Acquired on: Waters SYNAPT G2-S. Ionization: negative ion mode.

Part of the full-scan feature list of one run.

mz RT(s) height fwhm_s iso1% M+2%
235.005 758 3.7e3 13 - -
320.992 760 1.1e4 17 - -
220.979 760 4.4e3 21 - -
500.984 760 4.1e3 19 - -
139.929 760 2.3e3 14 - -
412.993 762 4.8e3 18 - -
396.983 762 4.4e3 10 - -
356.981 762 4.2e3 17 - -
538.998 762 3.2e3 18 - -
179.070 762 2.7e3 21 - -
424.987 764 5.5e3 21 - -
381.168 764 5.0e3 17 - -
285.008 764 4.8e3 23 - -
458.981 764 4.8e3 35 - -
482.990 764 4.0e3 25 - -
260.917 764 3.7e3 16 - -
297.043 764 3.6e3 13 - -
430.047 764 3.6e3 15 - -
342.979 766 1.0e4 25 - -
308.197 766 5.7e3 48 - -
410.986 766 4.0e3 17 - -
442.978 766 4.0e3 12 - -
502.988 766 3.9e3 16 - -
324.976 768 1.0e4 16 - -
214.971 768 3.8e3 19 - -
364.976 768 3.7e3 19 - -
319.229 768 3.6e3 70 - -
263.058 768 3.3e3 12 - -
156.947 768 3.2e3 17 - -
228.854 768 3.0e3 27 - -
520.983 768 2.9e3 34 - -
129.017 768 2.9e3 71 - -
404.968 768 2.7e3 19 - -
160.938 768 2.5e3 44 - -
242.027 770 1.3e4 103 - -
258.990 770 1.1e4 12 - -
224.005 770 9.6e3 12 - -
398.988 770 6.0e3 19 - -
236.952 770 4.6e3 21 - -
185.962 770 3.8e3 68 - -
